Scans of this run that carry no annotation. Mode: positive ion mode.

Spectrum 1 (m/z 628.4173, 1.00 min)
{"mz_values": [328.1656, 210.1310, 100.0829, 156.1147, 173.0604, 625.0380, 176.1076, 201.0561, 100.9947, 211.1341, 329.1685, 330.1647, 134.0720, 626.0363], "intensity_values": [9999, 7802, 7114, 3938, 3674, 3371, 2512, 2342, 2118, 1360, 983, 983, 978, 961]}

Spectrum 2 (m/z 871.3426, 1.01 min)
{"mz_values": [100.0831, 871.3428, 101.0865, 527.1042, 184.0226, 835.3602], "intensity_values": [9999, 3942, 626, 514, 496, 309]}

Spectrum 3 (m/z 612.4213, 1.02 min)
{"mz_values": [312.1693, 114.1006, 185.0605, 100.0830, 84.9975, 157.0642, 210.1320, 156.1159, 313.1725, 284.1722, 417.2676, 389.2755, 258.1359, 134.0729], "intensity_values": [9999, 6078, 3899, 3325, 3029, 2541, 1961, 1804, 1440, 1422, 1290, 1274, 737, 579]}

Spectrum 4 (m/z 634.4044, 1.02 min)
{"mz_values": [634.4035, 225.0578, 352.1644, 479.2703, 210.1304, 280.1368, 380.2001, 507.3042, 232.1148, 480.2735, 353.1679, 211.1354, 354.1741, 226.0605], "intensity_values": [9999, 5082, 4997, 2934, 2491, 1142, 887, 887, 882, 709, 701, 556, 495, 398]}

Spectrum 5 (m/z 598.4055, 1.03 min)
{"mz_values": [298.1530, 100.0833, 156.1155, 300.1681, 143.0461, 270.1559, 185.0601, 312.1704, 145.0624, 299.1581, 84.9967, 173.0605, 70.9795, 157.0631], "intensity_values": [9999, 9252, 4560, 3950, 2964, 2661, 2304, 2269, 2190, 2058, 1891, 1411, 1240, 1059]}

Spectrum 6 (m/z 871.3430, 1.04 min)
{"mz_values": [100.0828, 871.3408, 527.1016, 184.0241, 101.0865, 835.3640, 85.0567], "intensity_values": [9999, 3942, 762, 455, 435, 409, 313]}

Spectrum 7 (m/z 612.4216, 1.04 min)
{"mz_values": [312.1693, 185.0615, 157.0644, 84.9976, 100.0833, 114.1002, 210.1318, 156.1159, 313.1723, 284.1725, 186.0639, 314.1811, 103.0110, 417.2694], "intensity_values": [9999, 5371, 4133, 3762, 3359, 3103, 2597, 2081, 1687, 1197, 928, 590, 535, 494]}

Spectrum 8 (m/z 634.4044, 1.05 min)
{"mz_values": [634.4034, 225.0565, 352.1643, 479.2694, 210.1314, 480.2736, 353.1682, 280.1387, 380.1972, 232.1143, 507.2993, 226.0589, 354.1786, 156.1163], "intensity_values": [9999, 5405, 5170, 3122, 1887, 1022, 935, 893, 762, 595, 423, 392, 368, 365]}

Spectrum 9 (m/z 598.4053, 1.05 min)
{"mz_values": [298.1539, 100.0832, 156.1162, 143.0465, 312.1688, 84.9967, 270.1564, 185.0614, 300.1676, 299.1566, 157.0631, 171.0428, 210.1300, 101.0856], "intensity_values": [9999, 8027, 5561, 4494, 3352, 3166, 3095, 2612, 1943, 1208, 1199, 1194, 889, 729]}

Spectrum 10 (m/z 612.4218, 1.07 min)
{"mz_values": [312.1695, 185.0612, 100.0828, 84.9970, 157.0638, 156.1156, 313.1737, 284.1723, 210.1324, 114.1007, 186.0649, 103.0105, 314.1794, 158.0670], "intensity_values": [9999, 4399, 3735, 3642, 2822, 1982, 1827, 1217, 1027, 658, 483, 416, 399, 396]}

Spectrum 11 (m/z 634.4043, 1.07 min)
{"mz_values": [634.4037, 352.1648, 225.0570, 479.2686, 210.1314, 480.2709, 232.1165, 353.1676, 226.0595, 380.1967, 481.2779, 280.1396, 156.1145, 227.0710], "intensity_values": [9999, 4755, 4597, 3093, 1671, 676, 612, 578, 500, 386, 339, 332, 308, 260]}

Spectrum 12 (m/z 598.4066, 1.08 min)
{"mz_values": [298.1531, 100.0827, 156.1157, 312.1710, 185.0603, 143.0460, 84.9971, 270.1549, 299.1580, 171.0464, 157.0649, 300.1667, 210.1311, 101.0858], "intensity_values": [9999, 6674, 4318, 3628, 3166, 3037, 2439, 2265, 1617, 1288, 1027, 927, 840, 778]}

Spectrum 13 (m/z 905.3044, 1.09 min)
{"mz_values": [100.0831, 905.3040, 869.3274, 870.3301, 871.3267, 872.3268, 101.0865, 184.0236], "intensity_values": [9999, 3176, 3127, 1527, 1401, 575, 568, 362]}

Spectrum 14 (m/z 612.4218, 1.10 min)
{"mz_values": [312.1696, 185.0611, 100.0829, 84.9973, 157.0638, 156.1159, 313.1730, 284.1726, 186.0645, 103.0105, 158.0678, 314.1762], "intensity_values": [9999, 4824, 3115, 3022, 2849, 2494, 1824, 1200, 466, 379, 373, 333]}

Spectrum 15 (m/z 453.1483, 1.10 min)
{"mz_values": [100.0831, 184.0227, 166.0103, 171.9851, 337.0215, 107.0574, 355.0336, 185.0264, 341.1245, 101.0866, 143.0383, 153.9734, 140.0834, 171.0350], "intensity_values": [9999, 9569, 2646, 2568, 2534, 1953, 1322, 1028, 937, 762, 620, 604, 494, 361]}

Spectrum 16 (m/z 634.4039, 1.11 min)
{"mz_values": [634.4045, 225.0571, 352.1648, 479.2695, 210.1317, 353.1684, 480.2736, 232.1146, 226.0604, 156.1158, 124.9946, 211.1349, 250.1279, 334.1505], "intensity_values": [9999, 5082, 4689, 3286, 1931, 987, 936, 843, 681, 428, 318, 224, 197, 167]}

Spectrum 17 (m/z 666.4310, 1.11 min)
{"mz_values": [666.4306, 479.2689, 352.1638, 225.0574, 634.4042, 210.1316, 257.0862, 384.1923, 480.2726, 232.1151, 353.1679, 635.4064, 156.1163, 239.0753], "intensity_values": [9999, 3650, 3176, 2123, 1689, 1407, 1122, 1015, 927, 699, 664, 627, 285, 263]}

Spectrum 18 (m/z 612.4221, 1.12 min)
{"mz_values": [312.1697, 185.0611, 157.0635, 100.0831, 84.9972, 156.1158, 313.1724, 284.1734, 186.0653, 103.0106], "intensity_values": [9999, 4853, 3327, 3286, 3069, 2522, 1883, 1387, 523, 419]}

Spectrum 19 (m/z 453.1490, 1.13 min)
{"mz_values": [100.0831, 184.0229, 166.0107, 171.9854, 107.0572, 337.0215, 355.0338, 185.0266, 341.1244, 101.0866, 153.9733, 143.0383, 140.0838, 186.0202], "intensity_values": [9999, 9140, 2807, 2685, 2309, 2302, 1410, 860, 787, 721, 690, 603, 572, 455]}

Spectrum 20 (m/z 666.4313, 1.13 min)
{"mz_values": [666.4305, 352.1652, 479.2687, 225.0569, 210.1315, 634.4050, 257.0849, 384.1921, 480.2706, 353.1679, 635.4082, 232.1149, 366.1814, 157.0258], "intensity_values": [9999, 2790, 2744, 1932, 1528, 1470, 1063, 917, 699, 575, 575, 562, 276, 218]}

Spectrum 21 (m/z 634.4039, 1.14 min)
{"mz_values": [634.4037, 352.1642, 225.0568, 479.2693, 210.1310, 353.1679, 480.2712, 232.1144, 226.0597, 124.9941, 156.1160, 211.1356, 250.1265, 312.1710], "intensity_values": [9999, 5195, 4946, 2851, 1728, 1026, 985, 646, 456, 333, 322, 321, 232, 174]}

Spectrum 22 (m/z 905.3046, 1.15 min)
{"mz_values": [100.0830, 869.3273, 905.3045, 870.3306, 871.3262, 101.0865, 872.3267, 184.0229], "intensity_values": [9999, 2871, 2619, 1415, 1362, 625, 487, 367]}

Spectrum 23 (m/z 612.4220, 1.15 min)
{"mz_values": [312.1696, 185.0611, 84.9973, 100.0831, 157.0636, 156.1162, 313.1733, 284.1731, 186.0649, 103.0105], "intensity_values": [9999, 4499, 3359, 3159, 3139, 2566, 1994, 1103, 453, 441]}

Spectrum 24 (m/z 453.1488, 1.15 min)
{"mz_values": [100.0830, 184.0229, 166.0109, 171.9855, 107.0574, 337.0208, 355.0328, 185.0264, 341.1248, 153.9731, 101.0868, 143.0386, 140.0829, 186.0201], "intensity_values": [9999, 8837, 2558, 2551, 2272, 2065, 1487, 980, 861, 671, 608, 515, 455, 389]}

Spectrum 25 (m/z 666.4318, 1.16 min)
{"mz_values": [666.4300, 352.1642, 479.2691, 225.0572, 634.4045, 210.1315, 257.0853, 384.1913, 480.2728, 232.1148, 635.4074, 353.1684, 366.1806, 157.0244], "intensity_values": [9999, 3178, 3061, 2191, 1693, 1531, 1260, 871, 755, 745, 622, 579, 386, 374]}

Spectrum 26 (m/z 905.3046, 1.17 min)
{"mz_values": [100.0830, 869.3268, 905.3046, 870.3306, 871.3273, 101.0865, 872.3292, 184.0228], "intensity_values": [9999, 2856, 2517, 1394, 1388, 631, 489, 374]}

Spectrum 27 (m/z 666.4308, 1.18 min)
{"mz_values": [666.4322, 479.2702, 352.1647, 225.0574, 634.4035, 210.1312, 257.0852, 384.1942, 480.2744, 353.1685, 232.1149, 635.4097, 366.1839, 226.0605], "intensity_values": [9999, 3347, 3300, 2261, 1648, 1470, 1377, 1147, 787, 700, 651, 608, 363, 307]}

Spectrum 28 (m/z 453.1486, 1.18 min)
{"mz_values": [100.0832, 184.0232, 166.0105, 171.9856, 107.0575, 337.0213, 355.0321, 185.0252, 341.1254, 143.0385, 101.0859, 153.9726, 140.0823, 153.0677], "intensity_values": [9999, 9555, 2873, 2568, 2325, 2090, 1651, 1170, 770, 719, 670, 569, 485, 391]}

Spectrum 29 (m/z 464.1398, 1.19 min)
{"mz_values": [100.0830, 184.0233, 436.0878, 394.0756, 446.1485, 166.0131, 396.0804, 101.0862, 446.6534, 437.0916, 377.0154, 438.0915, 85.0576, 107.0577], "intensity_values": [9999, 1802, 1445, 806, 784, 586, 578, 576, 515, 450, 442, 424, 387, 342]}

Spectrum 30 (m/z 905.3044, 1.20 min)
{"mz_values": [100.0831, 869.3275, 905.3045, 871.3265, 870.3303, 101.0864, 872.3294, 184.0226], "intensity_values": [9999, 2890, 2661, 1399, 1357, 631, 507, 314]}

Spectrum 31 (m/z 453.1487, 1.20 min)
{"mz_values": [100.0833, 184.0227, 171.9857, 166.0106, 337.0222, 107.0573, 355.0340, 341.1259, 185.0256, 101.0858, 140.0836, 143.0380, 153.9728, 153.0685], "intensity_values": [9999, 9711, 2846, 2695, 2374, 1819, 1546, 867, 759, 710, 645, 632, 511, 471]}

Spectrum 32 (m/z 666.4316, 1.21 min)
{"mz_values": [666.4310, 352.1647, 479.2696, 225.0584, 210.1307, 634.4017, 257.0851, 384.1933, 480.2755, 232.1151, 353.1681, 635.4070, 385.1945, 156.1177], "intensity_values": [9999, 3408, 3259, 2386, 1557, 1537, 1360, 971, 729, 691, 619, 526, 421, 278]}

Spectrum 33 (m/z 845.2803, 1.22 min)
{"mz_values": [100.0833, 809.3058, 810.3077, 811.2977, 845.2803, 812.3101, 101.0870, 267.1934, 525.0938, 184.0218], "intensity_values": [9999, 5185, 2012, 1837, 1092, 1066, 585, 499, 450, 369]}

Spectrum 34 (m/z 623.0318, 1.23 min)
{"mz_values": [623.0317, 540.0042, 477.9856, 558.0153, 393.9642, 475.9893, 455.9828, 413.9710, 415.9664, 331.9432, 541.0064, 351.9514, 289.9311, 457.9788], "intensity_values": [9999, 9576, 3709, 3009, 2301, 2223, 1707, 1429, 1314, 1131, 959, 950, 651, 541]}

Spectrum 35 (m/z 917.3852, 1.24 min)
{"mz_values": [100.0831, 917.3861, 212.0566, 184.0235, 706.3174, 516.2345, 101.0873, 857.3680, 213.0593, 708.3114], "intensity_values": [9999, 6240, 2824, 807, 627, 547, 538, 523, 319, 315]}

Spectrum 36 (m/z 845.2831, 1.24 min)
{"mz_values": [100.0827, 809.3058, 810.3080, 811.3022, 845.2817, 812.3110, 101.0868, 184.0232, 525.0808, 166.0114, 222.1384, 490.2148, 563.0632], "intensity_values": [9999, 5727, 3383, 3315, 1966, 944, 813, 620, 469, 363, 346, 344, 319]}

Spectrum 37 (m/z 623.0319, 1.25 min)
{"mz_values": [623.0313, 540.0037, 477.9852, 558.0154, 393.9639, 475.9898, 455.9835, 415.9663, 413.9703, 331.9432, 541.0065, 351.9524, 289.9305, 457.9783], "intensity_values": [9999, 9197, 3509, 3095, 2162, 2104, 1914, 1406, 1384, 1177, 951, 927, 634, 574]}

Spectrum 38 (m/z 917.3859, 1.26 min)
{"mz_values": [100.0830, 917.3851, 212.0571, 184.0224, 101.0858, 516.2332, 706.3150], "intensity_values": [9999, 5317, 2568, 905, 588, 575, 566]}

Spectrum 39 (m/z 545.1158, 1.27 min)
{"mz_values": [184.0227, 355.0329, 171.9859, 166.0101, 337.0212, 189.9975, 153.9725, 185.0273, 356.0375, 109.0721, 186.0193, 173.0516, 172.9883, 357.0303], "intensity_values": [9999, 3755, 3532, 3476, 1482, 979, 887, 702, 640, 613, 471, 319, 311, 310]}

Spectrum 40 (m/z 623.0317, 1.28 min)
{"mz_values": [623.0314, 540.0043, 477.9856, 558.0148, 475.9902, 393.9634, 455.9826, 413.9713, 415.9673, 331.9441, 541.0060, 351.9521, 289.9314, 457.9799], "intensity_values": [9999, 8723, 3555, 2857, 2248, 2189, 1918, 1237, 1200, 1180, 950, 839, 649, 600]}

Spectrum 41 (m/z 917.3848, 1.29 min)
{"mz_values": [100.0828, 917.3849, 212.0566, 184.0225, 114.1009, 516.2336, 915.3672, 101.0855, 706.3127, 327.2180, 213.0590, 85.0575, 345.2246], "intensity_values": [9999, 5463, 2152, 1175, 843, 597, 590, 485, 441, 343, 339, 312, 304]}

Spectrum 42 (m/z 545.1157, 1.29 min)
{"mz_values": [184.0227, 171.9856, 355.0325, 166.0100, 337.0207, 185.0256, 189.9977, 153.9730, 186.0178, 172.9861, 357.0289, 356.0339, 109.0723, 319.0099], "intensity_values": [9999, 5097, 3606, 2986, 1295, 1169, 941, 664, 601, 493, 462, 460, 432, 360]}

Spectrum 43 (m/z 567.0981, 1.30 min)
{"mz_values": [531.1218, 567.0971, 402.1295, 532.1224, 565.0825, 403.1309, 533.1224, 360.1160, 487.1283, 436.0909, 445.1178, 377.0176, 184.0236, 394.0792], "intensity_values": [9999, 4331, 4294, 2666, 1373, 1242, 1242, 1227, 1001, 923, 735, 604, 506, 506]}

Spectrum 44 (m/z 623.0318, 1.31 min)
{"mz_values": [623.0318, 540.0042, 477.9850, 558.0159, 393.9639, 475.9906, 455.9826, 413.9708, 415.9663, 331.9441, 541.0063, 351.9508, 289.9318, 457.9792], "intensity_values": [9999, 8200, 3177, 2933, 1953, 1915, 1733, 1249, 1196, 1026, 869, 746, 568, 565]}

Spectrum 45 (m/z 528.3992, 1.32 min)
{"mz_values": [100.0830, 228.1430, 200.1463, 156.1160, 229.1471, 201.1495, 101.0857, 301.2377, 157.1203], "intensity_values": [9999, 9706, 8935, 3195, 1262, 1080, 857, 334, 302]}

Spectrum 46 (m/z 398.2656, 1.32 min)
{"mz_values": [398.2654, 340.2211, 163.0900, 135.0912, 115.9326, 133.9453, 98.9965, 184.0952, 197.0801, 341.2244, 322.2084, 145.0778, 121.0750, 164.0939], "intensity_values": [9999, 5170, 1965, 1877, 1568, 1526, 1463, 1383, 1227, 1208, 1157, 1147, 903, 634]}

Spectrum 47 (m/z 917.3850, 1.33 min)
{"mz_values": [100.0832, 917.3872, 114.0999, 212.0561, 184.0229, 144.0781, 885.3310, 706.3150, 883.3508, 516.2351, 101.0877], "intensity_values": [9999, 4057, 2075, 1588, 1090, 1067, 804, 714, 443, 440, 345]}

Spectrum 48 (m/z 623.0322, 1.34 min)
{"mz_values": [623.0316, 540.0038, 477.9857, 558.0147, 475.9899, 393.9628, 455.9823, 413.9708, 415.9660, 331.9436, 541.0061, 351.9504, 289.9311, 457.9794], "intensity_values": [9999, 9164, 3519, 2928, 2191, 1995, 1940, 1400, 1232, 1099, 956, 785, 680, 588]}

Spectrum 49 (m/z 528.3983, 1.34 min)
{"mz_values": [100.0830, 228.1433, 200.1456, 156.1157, 229.1461, 201.1503, 101.0869, 157.1200, 301.2342], "intensity_values": [9999, 9745, 9657, 3723, 1505, 1496, 737, 462, 326]}

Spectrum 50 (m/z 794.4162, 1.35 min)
{"mz_values": [503.2831, 292.1211, 504.2856, 406.2264, 293.1248, 309.1718, 505.2885], "intensity_values": [9999, 5141, 2949, 1236, 1171, 557, 486]}

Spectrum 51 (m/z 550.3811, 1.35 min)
{"mz_values": [550.3805, 250.1265, 141.0277, 268.1384, 395.2454, 168.0781, 196.0771, 450.3249, 184.0238, 156.1159, 178.0638, 269.1408, 228.1426, 200.1469], "intensity_values": [9999, 4985, 3366, 3205, 3193, 3103, 1516, 1360, 1334, 1212, 1169, 733, 678, 652]}

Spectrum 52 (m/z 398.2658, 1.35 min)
{"mz_values": [398.2653, 340.2207, 163.0902, 322.2096, 341.2243, 135.0926, 145.0769, 121.0748, 98.9973, 197.0820, 184.0960, 115.9320, 133.9448, 380.2546], "intensity_values": [9999, 6703, 1985, 1825, 1543, 1505, 1505, 1238, 1188, 943, 799, 785, 762, 757]}

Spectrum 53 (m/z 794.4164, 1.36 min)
{"mz_values": [503.2831, 292.1216, 504.2865, 293.1252, 406.2276, 309.1698, 505.2888, 261.1100, 407.2313, 233.1114], "intensity_values": [9999, 5385, 3083, 1283, 1231, 743, 512, 397, 334, 326]}

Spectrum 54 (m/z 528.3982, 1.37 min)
{"mz_values": [100.0834, 228.1429, 200.1459, 156.1162, 201.1485, 229.1460, 101.0865, 157.1193], "intensity_values": [9999, 8647, 7841, 3103, 1182, 1094, 726, 415]}

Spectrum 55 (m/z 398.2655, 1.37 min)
{"mz_values": [398.2656, 340.2218, 163.0902, 145.0777, 98.9969, 135.0915, 341.2248, 133.9446, 184.0954, 115.9332, 322.2133, 179.0693, 197.0827, 121.0744], "intensity_values": [9999, 7939, 2944, 2505, 1933, 1766, 1588, 1582, 1404, 1122, 1026, 964, 732, 727]}

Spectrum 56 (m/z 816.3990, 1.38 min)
{"mz_values": [816.3977, 416.6763, 545.2616, 417.1708, 142.0605, 814.3909, 525.2587, 622.0416, 458.3220, 138.0660, 444.1979, 557.2825, 199.1224], "intensity_values": [9999, 142, 129, 117, 102, 101, 99, 96, 96, 92, 68, 61, 56]}

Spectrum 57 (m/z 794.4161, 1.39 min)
{"mz_values": [503.2834, 292.1216, 504.2865, 406.2272, 293.1251, 309.1703, 505.2878, 261.1103, 233.1146, 407.2291], "intensity_values": [9999, 6567, 2949, 1478, 1411, 1014, 482, 463, 455, 356]}

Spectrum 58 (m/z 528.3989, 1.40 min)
{"mz_values": [100.0831, 228.1431, 200.1468, 156.1161, 229.1476, 201.1486, 101.0867, 301.2339], "intensity_values": [9999, 9052, 8891, 3220, 1842, 1194, 1090, 312]}

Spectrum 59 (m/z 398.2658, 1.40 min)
{"mz_values": [398.2659, 340.2213, 115.9324, 163.0907, 341.2244, 145.0768, 133.9457, 135.0918, 322.2075, 121.0742, 98.9978, 181.1029, 184.0978, 373.9542], "intensity_values": [9999, 5766, 2459, 2051, 2041, 1872, 1661, 1636, 1317, 1266, 1155, 895, 795, 688]}

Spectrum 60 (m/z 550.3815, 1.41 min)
{"mz_values": [550.3799, 250.1263, 168.0782, 268.1383, 141.0279, 395.2444, 196.0776, 156.1155, 178.0652, 228.1429, 251.1299, 200.1460, 450.3210, 323.1856], "intensity_values": [9999, 5205, 3767, 2983, 2778, 2459, 1360, 1238, 865, 857, 764, 720, 617, 443]}

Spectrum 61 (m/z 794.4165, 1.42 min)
{"mz_values": [503.2831, 292.1208, 504.2875, 293.1243, 406.2287, 309.1709, 505.2877, 261.1100, 310.1325, 407.2291, 146.0946], "intensity_values": [9999, 5991, 2837, 1272, 1227, 784, 571, 365, 348, 312, 303]}

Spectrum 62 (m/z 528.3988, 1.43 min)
{"mz_values": [100.0832, 228.1436, 200.1467, 156.1158, 229.1465, 201.1506, 101.0869, 301.2350], "intensity_values": [9999, 9613, 8080, 3034, 1774, 1263, 905, 454]}

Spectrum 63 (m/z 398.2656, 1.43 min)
{"mz_values": [398.2652, 340.2209, 115.9322, 163.0898, 145.0781, 341.2251, 133.9446, 135.0930, 322.2089, 121.0746, 98.9967, 197.0814, 184.0944, 113.0151], "intensity_values": [9999, 8017, 3806, 2768, 2754, 2141, 1688, 1494, 1312, 1246, 1111, 1070, 1048, 851]}

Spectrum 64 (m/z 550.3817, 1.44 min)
{"mz_values": [550.3821, 250.1281, 268.1375, 168.0776, 141.0290, 395.2438, 196.0745, 178.0647, 396.2495, 251.1323, 450.3196, 156.1161, 228.1445, 200.1453], "intensity_values": [9999, 5205, 4826, 4079, 2632, 1926, 1394, 1173, 1103, 1087, 785, 689, 635, 517]}

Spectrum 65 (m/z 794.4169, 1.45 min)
{"mz_values": [503.2826, 292.1202, 504.2854, 293.1239, 406.2293, 309.1706, 505.2892, 261.1088, 729.9399, 310.1342], "intensity_values": [9999, 5629, 2995, 1433, 966, 914, 621, 460, 315, 305]}

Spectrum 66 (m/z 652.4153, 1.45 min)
{"mz_values": [652.4132, 650.3973, 479.2682, 225.0562, 352.1631, 210.1308, 241.0525, 243.0687, 174.0019, 370.1760, 368.1618, 196.0249, 495.2648, 634.4015], "intensity_values": [9999, 4323, 2702, 2510, 2179, 1892, 1803, 1764, 1594, 1589, 1477, 1330, 1117, 942]}

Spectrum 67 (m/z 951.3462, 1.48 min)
{"mz_values": [100.0831, 951.3475, 915.3721, 212.0569, 916.3729, 917.3691, 101.0878, 184.0238, 516.2357, 704.2971, 918.3692, 706.2968], "intensity_values": [9999, 4526, 2644, 2104, 1428, 1246, 699, 673, 540, 514, 510, 316]}

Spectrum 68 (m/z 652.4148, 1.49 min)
{"mz_values": [652.4147, 650.3951, 424.1086, 479.2663, 352.1635, 613.1243, 243.0688, 210.1321, 368.1592, 422.1086, 370.1722, 225.0582, 174.0000, 241.0528], "intensity_values": [9999, 4807, 3774, 3466, 2951, 2876, 2724, 2453, 2074, 1784, 1775, 1744, 1628, 1534]}

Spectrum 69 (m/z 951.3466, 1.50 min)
{"mz_values": [100.0831, 951.3460, 212.0564, 915.3677, 917.3690, 916.3707, 184.0231, 101.0864, 516.2352, 918.3670, 704.2994, 166.0118], "intensity_values": [9999, 4028, 2173, 1949, 1136, 1064, 652, 642, 496, 411, 347, 324]}

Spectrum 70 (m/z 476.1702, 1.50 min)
{"mz_values": [184.0230, 100.0827, 166.0106, 212.0568, 185.0257, 186.0197, 213.0593, 167.0140], "intensity_values": [9999, 3549, 3066, 2934, 995, 466, 418, 383]}

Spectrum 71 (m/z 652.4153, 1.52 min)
{"mz_values": [652.4133, 650.3962, 352.1639, 424.1075, 479.2711, 613.1243, 422.1114, 225.0550, 210.1320, 370.1747, 243.0672, 241.0523, 634.4004, 425.1134], "intensity_values": [9999, 3918, 3371, 3332, 3122, 3103, 2634, 2429, 2121, 1913, 1700, 1518, 1340, 1297]}

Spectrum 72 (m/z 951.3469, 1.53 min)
{"mz_values": [100.0831, 951.3470, 915.3701, 212.0564, 917.3703, 916.3723, 184.0222, 101.0861, 516.2342, 918.3716, 704.2989], "intensity_values": [9999, 3313, 2174, 2087, 1077, 938, 780, 569, 430, 408, 349]}

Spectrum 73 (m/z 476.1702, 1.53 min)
{"mz_values": [184.0229, 100.0830, 212.0561, 166.0104, 185.0268, 186.0188], "intensity_values": [9999, 3852, 2780, 2741, 938, 477]}

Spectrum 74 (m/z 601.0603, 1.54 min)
{"mz_values": [565.0822, 567.0801, 566.0845, 436.0898, 394.0781, 568.0836, 438.0879, 437.0940, 521.0895, 355.0336, 184.0232, 601.0587, 377.0173], "intensity_values": [9999, 3957, 2717, 2114, 806, 649, 587, 448, 424, 417, 417, 402, 352]}

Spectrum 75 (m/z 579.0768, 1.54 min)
{"mz_values": [184.0230, 355.0328, 171.9856, 166.0105, 337.0218, 185.0264, 189.9982, 153.9728, 356.0368, 579.0799, 357.0305, 107.0573, 186.0188, 172.9887], "intensity_values": [9999, 4426, 3430, 2702, 1800, 1032, 994, 928, 639, 473, 390, 381, 359, 338]}

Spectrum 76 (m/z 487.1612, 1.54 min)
{"mz_values": [100.0835, 422.1108, 424.1089, 351.0897, 469.1714, 184.0222, 211.9801, 101.0860, 423.1089, 310.1208, 470.1684, 312.1705, 363.0378, 439.1030], "intensity_values": [9999, 4492, 2785, 1778, 1106, 1067, 1024, 831, 780, 677, 665, 600, 484, 463]}

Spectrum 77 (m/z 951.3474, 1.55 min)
{"mz_values": [100.0830, 951.3489, 212.0566, 915.3707, 917.3703, 916.3732, 184.0230, 101.0866, 516.2352, 704.3029, 918.3730], "intensity_values": [9999, 3506, 2090, 1930, 1047, 962, 887, 583, 413, 371, 363]}

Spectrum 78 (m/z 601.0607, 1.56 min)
{"mz_values": [565.0829, 567.0807, 566.0862, 436.0913, 568.0828, 394.0799, 438.0893, 184.0233, 601.0595, 437.0942, 377.0173, 355.0313, 521.0900], "intensity_values": [9999, 4004, 2878, 2112, 704, 665, 647, 533, 485, 465, 387, 366, 340]}

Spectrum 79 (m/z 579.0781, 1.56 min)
{"mz_values": [184.0229, 355.0326, 171.9855, 166.0109, 337.0219, 189.9977, 185.0267, 153.9728, 356.0357, 579.0800, 275.0180, 107.0574, 543.1010, 338.0252], "intensity_values": [9999, 4150, 4001, 2837, 1791, 889, 888, 803, 724, 424, 395, 389, 344, 329]}

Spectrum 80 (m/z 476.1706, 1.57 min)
{"mz_values": [184.0229, 100.0832, 166.0109, 212.0561, 185.0258, 186.0212], "intensity_values": [9999, 4072, 3125, 3042, 1301, 431]}

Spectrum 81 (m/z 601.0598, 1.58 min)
{"mz_values": [565.0823, 567.0804, 566.0857, 436.0904, 438.0879, 394.0785, 568.0829, 184.0230, 437.0938, 601.0610, 377.0154, 521.0906, 396.0769], "intensity_values": [9999, 3913, 2868, 2401, 807, 785, 626, 590, 531, 481, 412, 314, 312]}

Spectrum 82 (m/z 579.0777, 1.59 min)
{"mz_values": [184.0229, 355.0326, 171.9854, 166.0109, 337.0216, 189.9972, 185.0262, 153.9728, 356.0348, 107.0578, 172.9884, 579.0778, 338.0246], "intensity_values": [9999, 4333, 3762, 2617, 1915, 964, 951, 685, 650, 384, 367, 344, 326]}

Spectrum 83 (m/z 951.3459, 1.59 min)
{"mz_values": [100.0830, 951.3455, 212.0565, 915.3693, 917.3683, 916.3759, 184.0230, 101.0865, 516.2357, 918.3708, 704.2972, 85.0568, 213.0580], "intensity_values": [9999, 3974, 2042, 1937, 1150, 1138, 1028, 752, 547, 487, 452, 346, 302]}

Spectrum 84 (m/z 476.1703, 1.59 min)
{"mz_values": [184.0227, 100.0832, 212.0564, 166.0100, 185.0254, 186.0214, 213.0594, 167.0137], "intensity_values": [9999, 4099, 3069, 2929, 951, 455, 357, 356]}

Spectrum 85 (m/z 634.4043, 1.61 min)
{"mz_values": [634.4041, 225.0569, 352.1641, 479.2696, 210.1311, 353.1695, 232.1152, 480.2736, 226.0610, 211.1344, 380.1949, 632.3898, 156.1155, 124.9943], "intensity_values": [9999, 6938, 6103, 3274, 2597, 1209, 848, 759, 627, 442, 410, 381, 352, 294]}

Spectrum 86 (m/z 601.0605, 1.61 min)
{"mz_values": [565.0829, 567.0804, 566.0855, 436.0908, 394.0777, 568.0838, 438.0870, 601.0591, 184.0225, 377.0149, 437.0930, 521.0929], "intensity_values": [9999, 4194, 2744, 2210, 763, 726, 649, 557, 458, 366, 341, 322]}

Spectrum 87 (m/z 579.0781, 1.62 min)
{"mz_values": [184.0228, 355.0327, 171.9852, 166.0107, 337.0212, 185.0256, 189.9979, 153.9733, 356.0358, 186.0188, 107.0578, 579.0767, 543.1013, 338.0239], "intensity_values": [9999, 4648, 4250, 2744, 1726, 1032, 833, 709, 596, 490, 458, 449, 382, 349]}

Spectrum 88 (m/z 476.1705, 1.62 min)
{"mz_values": [184.0227, 100.0829, 166.0105, 212.0554, 185.0257, 213.0604, 186.0199, 167.0143], "intensity_values": [9999, 4426, 3003, 2964, 973, 553, 366, 339]}

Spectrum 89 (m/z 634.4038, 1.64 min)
{"mz_values": [634.4035, 352.1644, 225.0571, 479.2679, 210.1307, 353.1666, 480.2710, 232.1151, 226.0599, 156.1153, 380.1956, 632.3845, 211.1345, 124.9950], "intensity_values": [9999, 5283, 5092, 2876, 1905, 961, 852, 809, 605, 587, 546, 441, 422, 362]}

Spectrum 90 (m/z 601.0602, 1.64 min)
{"mz_values": [565.0825, 567.0808, 566.0850, 436.0893, 438.0887, 394.0781, 568.0822, 184.0223, 437.0932, 601.0587, 521.0923, 377.0196, 355.0333], "intensity_values": [9999, 3879, 2695, 2225, 772, 745, 712, 454, 400, 397, 375, 362, 307]}

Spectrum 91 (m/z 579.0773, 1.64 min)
{"mz_values": [184.0230, 355.0326, 171.9857, 166.0112, 337.0221, 185.0257, 189.9972, 356.0362, 153.9735, 107.0569, 357.0301, 579.0791, 543.0968, 338.0244], "intensity_values": [9999, 5239, 3950, 2345, 1859, 1063, 947, 744, 590, 561, 538, 487, 383, 370]}

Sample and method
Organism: Moorena bouillonii
Instrument: impact HD
Material: cyanobacterial biomass
Setting: Palmyra Atoll
Latitude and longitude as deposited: 5.88 N, 162.10 W
Shrimp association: shrimp
Extract: dichloromethane-methanol (2:1)
Dataset: Moorena bouillonii extracts
Keywords: Cyanobacterium, Moorena bouillonii
